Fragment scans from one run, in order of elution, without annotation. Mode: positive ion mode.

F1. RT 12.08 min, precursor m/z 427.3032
mz,intensity
427.305,999
425.384,71
425.323,71
425.287,131
424.457,90
405.349,47
384.966,69
373.004,69
365.968,69
350.033,45
316.053,67
284.812,47
261.069,45
260.924,60
258.881,60
257.133,47
229.001,47
226.949,52
175.134,58
134.999,54
123.065,50
90.975,50

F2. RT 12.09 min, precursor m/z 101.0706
mz,intensity
101.070,999
98.008,258
94.944,109

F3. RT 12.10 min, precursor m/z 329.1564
mz,intensity
329.155,999
327.384,85
327.259,94
307.113,90
306.928,98
283.905,85
283.166,115
282.287,102
281.912,166
263.887,312
262.905,145
258.868,102
258.829,102
255.910,77
253.901,94
248.899,81
235.896,94
158.963,128
142.062,85
133.025,128
90.976,94
80.947,85

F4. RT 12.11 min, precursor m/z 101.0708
mz,intensity
101.070,999
98.007,175
79.002,70

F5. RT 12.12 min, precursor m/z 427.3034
mz,intensity
427.302,999
425.088,171
424.332,95
375.004,77
362.781,85
360.895,85
355.843,103
346.969,103
333.808,81
289.024,108
266.867,72
261.142,95
260.815,72
258.895,112
251.149,126
229.936,117
227.093,103
226.220,140
198.868,117
177.048,85
82.945,95
80.948,158

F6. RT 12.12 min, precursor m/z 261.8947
mz,intensity
261.898,500
260.116,466
238.060,866
171.132,999
152.080,933
142.066,766
82.944,600

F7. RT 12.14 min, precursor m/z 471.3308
mz,intensity
471.330,999
469.326,145
468.460,54
420.991,101
380.829,121
310.357,59
306.822,52
300.785,54
280.791,62
272.292,118
265.854,57
249.067,52
244.947,59
242.956,54
205.990,69
190.899,57
180.099,59
175.134,62
162.996,69
162.910,81
133.076,111
82.945,67

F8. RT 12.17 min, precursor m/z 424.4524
mz,intensity
424.452,999
422.346,22
390.731,18
385.141,24
380.288,17
340.330,25
312.913,17
310.816,19
271.285,19
260.945,17
256.872,17
256.821,18
256.264,19
254.826,17
249.144,18
196.867,17
140.961,30
115.962,24
106.962,21
90.975,36
80.946,40
74.938,30

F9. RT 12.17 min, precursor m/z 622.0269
mz,intensity
622.034,734
620.456,152
620.373,480
619.437,109
619.366,999
574.368,166
573.380,290
560.495,127
529.504,95
515.324,134
509.318,124
397.095,102
375.034,124
355.229,106
342.229,95
245.940,106
245.133,117
216.930,120
203.143,141
198.087,99
87.044,95
80.941,145

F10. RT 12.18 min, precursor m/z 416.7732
mz,intensity
415.236,100
414.981,63
414.296,84
396.973,69
361.049,63
359.248,87
357.218,74
326.773,69
310.761,66
284.905,74
284.810,61
273.022,69
268.062,97
258.893,58
248.899,84
248.863,63
247.073,129
191.902,82
190.904,116
135.005,142
82.946,266
80.948,999

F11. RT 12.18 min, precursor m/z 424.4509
mz,intensity
424.453,999
422.271,28
422.235,35
401.418,22
391.708,23
361.824,24
319.135,22
310.838,21
297.027,24
264.990,24
256.941,25
238.878,22
223.133,24
223.048,28
209.877,29
208.925,28
200.201,59
190.899,21
130.047,23
90.984,28
82.945,24
80.949,24

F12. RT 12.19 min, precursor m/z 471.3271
mz,intensity
471.330,999
469.361,51
468.481,188
468.443,73
468.244,43
451.001,45
425.996,41
424.443,47
372.739,51
304.828,41
300.893,43
285.809,71
279.281,63
272.305,111
244.271,53
220.867,55
216.929,47
209.214,43
209.189,41
151.984,53
138.902,41
118.089,41

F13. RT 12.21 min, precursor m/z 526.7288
mz,intensity
525.156,117
524.830,122
524.324,417
506.534,143
456.327,139
385.782,104
384.211,96
297.914,104
273.184,117
254.248,139
217.071,135
216.920,161
209.223,109
208.913,91
196.864,109
191.067,113
190.902,999
190.853,117
185.021,104
149.136,152
135.003,117
87.046,126

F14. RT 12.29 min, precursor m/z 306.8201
mz,intensity
305.156,176
282.904,84
261.065,53
245.836,63
220.087,67
213.052,77
205.879,60
179.974,63
178.995,67
176.028,49
175.004,67
171.997,91
148.935,113
141.050,88
140.903,81
138.903,197
137.971,74
137.063,49
97.101,88
90.977,197
83.019,74
80.948,999

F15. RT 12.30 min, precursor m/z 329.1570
mz,intensity
329.160,999
327.378,87
291.941,74
283.902,71
282.893,71
273.178,108
266.996,64
262.900,104
258.879,161
253.907,81
241.992,64
236.894,67
234.892,91
230.885,108
229.246,91
196.862,64
181.007,81
162.902,202
153.130,74
141.978,77
141.094,91
132.984,84

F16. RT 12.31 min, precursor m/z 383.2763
mz,intensity
383.280,999
381.192,57
369.221,60
363.297,57
341.191,102
338.370,95
315.026,60
310.942,51
309.161,57
303.255,64
292.117,73
230.816,67
226.204,51
180.996,86
165.923,41
165.050,54
119.971,51
90.973,146
87.045,121
80.948,108

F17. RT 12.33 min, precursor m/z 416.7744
mz,intensity
415.270,142
415.230,88
415.017,79
414.988,88
393.769,79
379.176,109
371.817,92
343.212,92
336.996,146
328.801,113
301.164,163
258.093,121
254.992,88
218.926,109
214.953,84
205.075,159
191.905,113
190.964,79
190.898,372
173.054,79
82.945,196
80.948,999

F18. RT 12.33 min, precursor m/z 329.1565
mz,intensity
329.156,999
286.984,43
285.815,49
283.153,51
282.276,45
281.908,47
281.860,81
263.893,169
253.907,81
245.856,38
236.898,47
235.895,70
230.892,55
221.868,43
218.037,41
190.895,73
184.885,62
176.991,43
140.961,43
116.956,66
90.976,81
80.947,105

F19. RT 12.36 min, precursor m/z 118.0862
mz,intensity
118.085,999
75.950,67

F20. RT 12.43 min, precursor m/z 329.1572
mz,intensity
329.154,999
327.254,69
304.918,58
287.042,78
284.845,61
283.138,111
281.896,61
273.105,64
264.892,119
263.890,153
263.047,72
261.898,80
235.894,114
230.891,67
205.892,55
202.893,75
194.875,86
188.908,83
171.079,72
135.006,94
90.978,122
82.944,72

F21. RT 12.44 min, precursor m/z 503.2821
mz,intensity
503.286,999
501.349,55
501.155,55
492.315,42
480.014,48
470.064,48
458.300,58
457.280,114
399.237,108
385.224,45
329.231,42
284.819,44
254.811,48
212.083,42
190.908,45
184.889,65
165.928,67
138.900,51
130.999,83
98.956,45
90.971,59
80.946,70

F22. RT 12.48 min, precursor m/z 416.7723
mz,intensity
415.258,112
415.229,196
377.182,67
375.768,112
325.030,67
294.941,84
285.850,70
280.073,70
257.908,67
249.861,81
242.811,67
190.895,168
172.059,67
150.971,84
146.977,130
143.011,63
117.958,70
107.965,123
90.977,151
82.943,221
80.948,999
80.927,91

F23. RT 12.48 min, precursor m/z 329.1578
mz,intensity
329.160,999
327.300,107
327.248,145
327.215,124
286.910,98
283.156,213
281.896,102
266.885,102
265.888,111
263.887,337
262.890,94
261.902,107
253.915,149
235.895,94
229.905,111
217.886,90
199.026,128
190.903,188
171.115,98
158.962,81
132.984,90
90.975,333

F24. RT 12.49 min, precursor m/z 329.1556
mz,intensity
329.156,999
316.701,109
308.988,91
304.830,106
284.788,78
281.902,259
263.894,137
262.888,87
255.903,87
253.915,97
245.879,109
235.894,78
208.914,97
178.132,87
162.995,91
162.904,119
162.045,78
158.965,122
111.059,87
100.939,72
96.918,81
90.975,234

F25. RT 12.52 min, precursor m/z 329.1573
mz,intensity
329.159,999
327.306,59
327.267,98
308.978,54
305.956,64
286.990,67
284.814,82
283.150,72
281.905,100
279.901,72
262.893,113
260.948,70
239.881,54
233.904,72
225.184,59
217.880,67
206.889,59
184.873,57
162.971,72
145.105,80
118.967,57
90.977,270

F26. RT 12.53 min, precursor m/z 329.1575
mz,intensity
329.158,999
327.372,75
289.142,85
284.814,72
284.159,141
283.154,170
282.793,69
280.913,98
269.235,95
265.887,88
263.892,472
259.967,72
253.093,75
252.911,69
237.876,82
228.883,65
194.023,82
190.906,134
162.908,160
159.967,59
135.003,65
90.976,124

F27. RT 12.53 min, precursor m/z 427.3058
mz,intensity
427.305,999
425.277,120
425.196,60
425.103,65
424.457,144
345.195,55
307.812,57
278.011,55
264.985,91
258.824,69
253.879,53
212.883,67
208.910,62
206.882,55
196.868,137
193.087,60
190.908,117
184.891,158
135.117,72
123.006,98
108.985,67
80.946,117

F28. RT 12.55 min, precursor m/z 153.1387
mz,intensity
153.136,999
151.155,100
135.928,104
125.094,69
113.061,46

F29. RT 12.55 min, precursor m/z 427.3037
mz,intensity
427.303,999
425.451,80
425.394,32
425.332,63
425.278,43
425.016,32
424.465,42
413.191,29
391.197,45
387.108,50
353.087,69
346.977,63
310.845,31
302.797,31
260.942,34
220.843,53
208.888,45
200.859,40
192.898,42
190.900,29
184.890,27
90.979,95

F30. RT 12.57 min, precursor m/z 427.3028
mz,intensity
427.304,999
425.293,50
424.451,94
385.124,37
378.831,50
360.820,42
348.999,37
310.841,45
310.011,42
305.141,37
293.143,70
280.234,48
276.967,41
258.959,37
256.937,37
227.012,42
226.959,47
191.091,45
133.082,37
90.978,37
84.090,41
80.949,45

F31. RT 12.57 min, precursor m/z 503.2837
mz,intensity
503.284,999
501.323,148
500.462,46
458.269,46
457.270,118
400.221,46
399.238,132
335.824,50
334.829,56
326.872,42
287.852,42
278.776,50
268.849,42
265.130,52
258.815,42
257.154,48
183.942,62
183.100,50
173.089,52
123.038,46
87.048,80
80.952,124

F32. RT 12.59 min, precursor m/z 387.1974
mz,intensity
387.199,999
385.294,114
385.252,283
385.090,35
363.995,35
341.196,195
341.152,37
338.843,39
260.926,53
248.908,44
238.853,35
218.985,42
210.968,37
208.908,46
171.976,74
162.098,44
144.001,56
140.958,46
135.001,49
122.958,53
85.026,46
80.949,223

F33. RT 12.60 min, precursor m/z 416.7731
mz,intensity
415.239,177
414.356,64
371.793,87
357.865,147
332.937,102
322.999,68
290.940,60
276.959,72
257.962,72
250.903,60
248.859,128
239.128,79
216.927,143
210.990,106
210.890,75
190.904,173
188.905,90
162.979,87
107.968,185
90.978,226
82.947,366
80.947,999

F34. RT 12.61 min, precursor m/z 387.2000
mz,intensity
387.199,999
385.291,89
385.254,400
341.189,41
340.960,45
330.308,33
317.967,38
298.838,59
286.993,31
286.853,31
283.149,35
266.129,58
256.953,48
250.978,45
216.927,51
201.971,45
200.889,40
190.967,48
190.900,43
140.906,45
135.007,48
80.948,230

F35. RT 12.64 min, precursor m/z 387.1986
mz,intensity
387.201,999
385.254,558
384.953,39
363.219,54
343.782,48
341.202,100
340.341,45
319.000,47
313.998,39
299.153,73
285.185,41
242.846,37
230.051,43
223.099,43
220.820,41
184.886,69
162.899,47
161.134,41
148.971,41
90.976,35
83.084,47
80.947,242

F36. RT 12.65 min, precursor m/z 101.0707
mz,intensity
101.070,999
74.936,17

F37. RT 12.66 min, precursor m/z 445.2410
mz,intensity
445.239,999
443.333,76
443.296,208
443.142,65
442.292,73
438.999,73
401.084,73
400.121,98
399.228,70
344.778,59
341.195,132
278.096,70
242.840,68
214.829,59
211.032,84
199.077,73
177.013,93
148.934,62
132.985,70
107.967,90
90.976,68
80.949,65

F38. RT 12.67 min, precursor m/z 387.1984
mz,intensity
387.196,999
385.251,581
369.208,47
345.993,41
343.193,67
342.781,65
342.204,73
341.196,132
320.829,85
318.997,71
318.885,49
317.820,73
296.192,69
255.258,45
216.928,103
196.070,71
191.062,51
190.960,49
140.073,81
139.072,55
107.965,45
80.949,99

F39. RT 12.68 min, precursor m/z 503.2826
mz,intensity
503.282,999
501.321,130
457.940,48
457.289,56
457.267,55
348.796,56
335.210,44
333.841,56
309.140,41
306.901,39
299.067,44
278.918,46
269.007,67
268.113,53
216.924,121
208.886,72
205.132,41
168.085,39
140.070,65
133.983,67
81.071,56
80.950,97

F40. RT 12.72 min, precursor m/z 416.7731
mz,intensity
415.248,333
414.323,54
393.221,64
385.097,112
359.242,64
352.912,70
348.975,48
346.989,51
302.814,83
288.983,64
287.007,115
286.976,64
266.867,77
257.073,54
248.865,83
242.854,58
234.110,83
216.921,109
208.911,109
190.903,250
162.996,67
80.948,999

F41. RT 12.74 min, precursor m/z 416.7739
mz,intensity
415.225,205
414.339,163
371.236,86
371.045,134
354.871,96
330.030,148
329.766,139
321.144,86
282.889,96
266.865,86
248.859,91
248.832,91
244.848,91
208.916,100
197.073,120
190.896,186
184.947,115
182.874,105
175.031,110
164.001,124
138.904,134
80.946,999

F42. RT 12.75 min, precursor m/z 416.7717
mz,intensity
415.227,282
414.248,87
379.920,119
361.767,76
361.130,72
351.001,69
288.942,87
280.970,62
265.935,72
253.838,87
248.862,90
246.869,62
211.002,90
208.910,72
186.886,65
184.892,62
182.869,87
128.106,76
107.970,76
89.057,72
82.945,532
80.948,999

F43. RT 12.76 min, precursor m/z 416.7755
mz,intensity
415.234,270
401.365,123
368.965,197
352.914,139
352.881,106
347.234,123
322.945,143
302.966,131
300.805,98
287.121,94
256.817,119
226.946,90
218.921,172
216.922,94
204.976,94
190.898,123
178.109,164
140.067,82
134.999,94
89.060,123
82.945,434
80.948,999

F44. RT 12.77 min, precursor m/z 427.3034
mz,intensity
427.301,999
425.210,77
425.000,66
423.968,66
418.806,58
406.082,97
381.262,58
371.801,55
360.838,55
343.166,66
338.328,64
325.877,66
286.837,77
284.819,66
258.890,147
256.817,86
256.800,53
252.874,72
206.893,58
198.860,72
90.976,537
82.945,61

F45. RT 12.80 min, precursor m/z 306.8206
mz,intensity
305.221,270
305.158,500
305.127,103
302.914,159
273.078,198
267.159,103
249.071,174
247.016,214
238.910,198
140.958,119
140.903,333
138.904,642
135.919,159
91.979,206
82.942,579
80.948,999

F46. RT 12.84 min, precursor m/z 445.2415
mz,intensity
445.239,999
443.329,148
404.973,40
399.241,63
396.907,43
364.975,34
358.010,39
357.191,39
343.885,39
341.190,53
284.954,45
277.144,42
240.959,37
233.878,45
233.050,43
228.894,35
216.922,179
206.894,39
176.042,35
172.987,58
158.963,80
80.947,130

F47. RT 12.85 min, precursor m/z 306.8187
mz,intensity
305.312,62
305.292,53
305.173,187
305.109,152
291.139,68
265.028,53
240.907,72
235.170,72
226.907,62
217.046,72
190.902,84
182.868,50
160.008,100
140.906,227
140.071,59
138.909,156
128.963,56
109.101,40
90.976,84
87.044,84
82.942,62
80.948,999

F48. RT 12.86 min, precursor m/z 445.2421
mz,intensity
445.242,999
443.336,117
443.263,40
443.171,40
404.825,45
401.988,33
400.257,59
399.221,41
376.954,33
342.209,37
325.165,35
216.925,61
198.864,40
190.903,32
189.012,32
180.108,33
170.965,43
162.028,52
135.009,67
107.026,32
90.974,59
80.947,145

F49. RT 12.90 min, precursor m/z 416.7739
mz,intensity
415.270,90
415.232,190
414.330,95
355.998,90
349.831,125
318.023,95
311.151,134
271.055,129
250.978,95
249.073,99
242.854,181
241.119,112
218.926,151
216.951,90
210.883,151
191.907,116
191.034,190
190.901,103
188.905,108
101.072,134
82.938,108
80.946,999

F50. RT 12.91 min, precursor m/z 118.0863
mz,intensity
118.086,999
76.932,78

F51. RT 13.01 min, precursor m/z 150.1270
mz,intensity
150.126,999
112.911,72
111.091,51
82.947,126
80.949,242

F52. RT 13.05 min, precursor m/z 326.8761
mz,intensity
310.258,133
287.860,146
285.990,153
284.923,220
279.900,266
274.037,160
261.895,493
256.893,193
243.889,160
235.896,293
227.065,160
217.008,173
215.893,213
209.006,206
190.971,127
184.892,180
158.964,999
152.020,206
150.994,146
143.961,200
135.003,173
90.975,819

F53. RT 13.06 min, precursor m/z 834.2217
mz,intensity
834.221,218
831.545,135
667.101,129
519.151,235
445.114,169
429.092,190
373.080,121
372.108,144
372.094,138
371.101,999
359.034,215
356.070,307
355.071,517
300.064,244
299.057,519
285.008,261
266.998,161
226.046,115
225.041,342
223.063,327
176.144,144
167.055,118

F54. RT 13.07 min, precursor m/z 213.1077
mz,intensity
213.111,999
194.087,53
170.196,94
151.933,43
130.086,451
117.944,67
106.059,77
83.084,60

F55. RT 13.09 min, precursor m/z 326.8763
mz,intensity
324.991,87
301.326,101
287.906,78
286.051,101
284.925,157
280.090,87
279.904,373
263.888,184
261.896,285
261.064,106
243.887,110
238.875,166
235.898,78
217.883,83
208.912,74
195.957,115
184.879,97
158.958,175
157.082,110
134.003,87
90.976,999
87.042,106

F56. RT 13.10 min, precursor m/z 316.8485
mz,intensity
315.191,100
315.141,73
294.901,80
273.977,88
269.861,100
212.012,65
203.034,77
190.963,77
181.903,80
166.949,69
150.924,92
148.935,145
107.971,130
90.972,122
85.061,42
82.945,226
80.948,999

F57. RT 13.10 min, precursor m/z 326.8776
mz,intensity
325.155,181
304.995,176
283.154,137
283.047,132
281.192,115
279.906,132
264.905,126
263.873,148
263.840,148
262.889,121
259.965,258
256.089,176
254.907,132
251.882,137
222.863,115
217.901,110
216.931,132
215.895,126
158.964,999
135.006,176
132.987,280
90.976,401

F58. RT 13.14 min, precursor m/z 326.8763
mz,intensity
325.325,202
325.270,245
302.910,175
285.992,158
284.901,202
282.907,491
279.909,631
261.893,579
258.823,158
243.885,272
200.860,193
190.976,175
185.015,158
182.989,237
163.003,202
158.963,999
156.096,166
150.926,158
138.907,228
123.117,166
90.974,149
80.946,175

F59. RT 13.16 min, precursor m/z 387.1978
mz,intensity
385.353,79
385.251,999
385.186,75
384.970,79
343.216,82
342.773,75
341.190,307
252.875,86
218.917,67
216.922,112
216.906,90
215.058,123
206.899,97
200.972,86
190.901,112
186.011,116
179.108,79
158.025,67
148.936,79
135.001,79
90.974,71
80.947,127

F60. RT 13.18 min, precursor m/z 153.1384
mz,intensity
153.136,999
133.925,49
112.118,67

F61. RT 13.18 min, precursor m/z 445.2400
mz,intensity
445.239,999
443.292,140
443.261,67
399.231,118
397.453,44
386.960,32
353.707,70
308.882,36
299.060,39
297.203,38
274.893,52
268.896,32
263.863,41
242.855,33
216.921,45
213.011,31
206.890,60
158.969,52
148.937,65
123.052,31
101.069,33
80.950,39

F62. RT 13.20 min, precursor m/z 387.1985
mz,intensity
387.200,999
385.309,36
385.257,469
385.217,51
385.123,43
342.192,67
341.189,68
320.866,53
315.172,36
259.875,45
257.078,45
243.114,34
226.131,46
216.923,155
214.933,39
191.071,45
184.885,40
150.981,51
135.001,39
107.965,32
90.997,53
80.948,260

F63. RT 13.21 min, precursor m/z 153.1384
mz,intensity
153.138,999
115.974,116

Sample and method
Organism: Mus musculus
Acquired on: Bruker impact HD (Q-TOF)
Preparation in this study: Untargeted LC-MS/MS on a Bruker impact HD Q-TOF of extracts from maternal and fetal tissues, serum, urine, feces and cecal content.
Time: embryonic day 17.5
Dataset: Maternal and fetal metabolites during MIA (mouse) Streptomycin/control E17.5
